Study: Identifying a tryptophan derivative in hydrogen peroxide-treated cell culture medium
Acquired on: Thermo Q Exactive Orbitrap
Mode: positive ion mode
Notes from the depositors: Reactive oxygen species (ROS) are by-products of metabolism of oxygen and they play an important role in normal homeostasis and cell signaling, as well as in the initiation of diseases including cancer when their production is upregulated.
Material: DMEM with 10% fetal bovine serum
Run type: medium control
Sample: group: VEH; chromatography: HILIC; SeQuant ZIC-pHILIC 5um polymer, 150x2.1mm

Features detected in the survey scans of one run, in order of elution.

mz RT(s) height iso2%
204.0860 568 7.2e4 -
162.0758 568 6.0e4 -
252.1552 568 4.4e4 -
105.0427 568 4.3e4 -
228.2316 568 4.1e4 -
128.0707 568 3.2e4 -
244.1285 568 3.2e4 -
222.0965 568 3.2e4 -
173.0919 569 3.1e5 12
203.2225 569 2.3e5 -
176.1018 569 1.7e5 -
248.0261 569 5.8e4 -
207.0966 569 4.3e4 -
103.0329 571 5.7e4 -
249.1451 571 5.4e4 26
299.1092 571 2.8e4 -
165.0675 571 2.7e4 -
371.1122 572 9.4e4 -
165.0877 572 9.1e4 -
244.0784 572 7.2e4 -
160.1330 572 6.6e4 -
166.9798 572 3.2e4 -
206.0837 572 3.1e4 -
148.0966 573 1.2e5 -
258.1189 573 9.6e4 -
212.1493 573 9.0e4 -
187.1436 573 3.9e4 -
278.9022 573 3.3e4 -
233.0625 575 4.2e4 -
73.0767 576 1.1e5 -
98.0718 576 1.1e5 -
75.0762 576 6.6e4 -
101.0714 576 5.6e4 -
128.9535 578 3.0e5 -
149.0264 579 2.8e5 -
349.1069 579 1.1e5 -
166.0138 579 7.5e4 -
344.0901 579 7.2e4 -
122.0064 579 3.8e4 -
166.0901 579 3.2e4 -
269.0388 580 3.3e5 -
97.9918 580 2.5e5 -
291.0207 580 1.2e5 -
277.0886 580 8.4e4 -
98.9847 580 8.1e4 -
220.0631 580 7.2e4 -
328.1050 580 6.7e4 -
574.0940 580 6.1e4 -
224.0700 580 5.6e4 -
137.9838 580 4.2e4 -
350.0870 580 4.1e4 -
332.0743 580 3.8e4 -
208.1189 582 1.7e5 -
596.2157 582 1.4e5 -
134.1176 582 8.9e4 -
407.1097 582 4.7e4 -
173.0207 582 3.8e4 -
144.9274 582 2.9e4 -
203.1020 583 9.8e4 14
272.1249 583 2.6e4 -
215.1749 584 4.4e4 -
327.1225 586 2.8e5 -
325.1157 586 8.6e4 -
187.9876 586 7.9e4 -
274.1864 586 4.9e4 -
206.1122 586 4.2e4 -
322.1057 586 4.1e4 -
122.0066 586 4.0e4 -
148.9933 586 3.6e4 -
189.0337 586 2.7e4 -
175.1074 587 1.1e5 -
162.9841 587 1.0e5 -
201.0153 587 8.0e4 -
250.0088 587 7.0e4 -
180.0442 587 6.6e4 -
228.0143 587 5.3e4 -
174.6289 587 2.7e4 -
383.2166 587 2.7e4 -
170.0962 587 2.7e4 -
75.0269 588 3.4e5 -
331.0981 588 3.3e5 9
167.0527 588 2.9e5 -
377.1400 588 2.5e5 9
171.0697 588 1.7e5 -
167.0502 588 1.3e5 -
212.1514 588 1.1e5 -
399.1219 588 1.1e5 -
245.0259 588 8.0e4 -
375.0621 588 7.1e4 -
139.0501 588 6.8e4 -
147.0763 588 6.3e4 -
148.0425 588 5.8e4 -
353.0679 588 4.6e4 -
154.0431 588 4.6e4 -
375.0496 588 4.0e4 -
194.1535 588 4.0e4 -
369.0450 588 3.6e4 -
131.0161 588 3.4e4 -
421.1038 588 3.1e4 -
445.1635 588 3.1e4 -
309.1119 588 2.8e4 -
145.0142 588 2.8e4 -
129.0659 588 2.7e4 -
194.0485 590 1.4e5 -
229.0485 590 8.4e4 -
244.0298 590 7.8e4 -
406.1883 590 6.2e4 -
171.0636 590 5.2e4 -
397.0437 590 4.5e4 -
189.0341 590 3.9e4 -
225.9904 590 3.9e4 -
243.9919 590 3.9e4 -
213.0152 590 3.1e4 -
354.1334 590 3.1e4 -
294.0648 590 3.0e4 -
212.0391 591 1.1e5 -
300.6443 591 8.6e4 -
174.0624 591 3.8e4 -
197.0890 591 2.7e4 -
204.0972 591 2.7e4 -
97.0401 592 1.3e5 -
124.0413 592 4.3e4 -
166.1301 592 3.4e4 -
257.0656 592 3.1e4 -
144.9501 592 2.9e4 -
138.0661 592 2.8e4 -
203.0521 594 3.4e5 -
224.1136 594 2.0e5 -
160.1079 594 1.2e5 -
155.1541 594 1.2e5 -
285.1676 594 1.2e5 -
406.1310 594 5.7e4 -
156.0766 595 1.2e5 -
209.1142 596 5.8e4 -
163.0713 596 4.3e4 -
164.0666 598 3.5e5 -
109.0814 598 1.5e5 -
107.0748 598 8.3e4 -
105.0743 598 4.6e4 -
140.9590 598 3.3e4 -
141.0508 599 8.6e4 -
165.0881 599 7.9e4 -
286.1138 599 5.2e4 -
396.9151 599 3.4e4 -
215.0656 599 2.7e4 -
264.1070 601 3.1e4 -
304.0994 602 2.2e5 -
80.9485 602 2.2e5 -
127.1231 602 9.7e4 -
82.9455 602 6.5e4 -
256.1140 602 3.3e4 -
292.0348 602 3.2e4 -
132.0656 602 3.1e4 -
117.0661 604 1.0e5 -
180.0863 604 9.4e4 -
148.0966 604 8.4e4 -
101.0173 604 4.5e4 -
130.0500 604 3.5e4 -
191.9985 604 2.9e4 -
214.9419 604 2.9e4 -
287.1280 605 4.2e4 -
212.0373 607 9.4e4 -
148.0603 607 5.5e4 -
231.0969 607 3.1e4 -
343.0047 607 3.0e4 -
177.0876 608 7.1e4 -
332.0943 608 3.9e4 -
287.0591 608 3.3e4 -
183.0861 609 2.6e5 -
284.1332 609 1.5e5 -
295.1507 609 1.0e5 -
304.0857 609 9.2e4 -
391.9597 609 5.4e4 -
129.0547 609 3.8e4 -
200.1124 609 3.7e4 -
274.0903 611 9.7e4 -
293.1439 611 2.8e4 -
111.0444 611 2.6e4 -
212.0395 612 1.0e5 -
90.0555 612 9.8e4 -
292.1018 612 7.5e4 -
165.0756 612 3.8e4 -
233.1062 612 3.7e4 -
193.0816 612 3.4e4 -
237.1131 612 2.7e4 -
666.1313 614 2.3e5 5
212.1514 614 9.7e4 -
313.9823 614 9.4e4 -
247.1394 614 4.2e4 -
333.5687 615 2.0e5 -
252.1435 615 8.9e4 -
169.1333 616 3.6e5 -
181.9986 616 2.9e4 -
212.0378 618 9.5e4 -
212.1495 618 8.3e4 -
123.1169 618 2.8e4 -
183.0983 622 2.0e5 -
174.0871 622 4.3e4 -
211.1438 623 1.9e5 -
332.1459 623 1.0e5 -
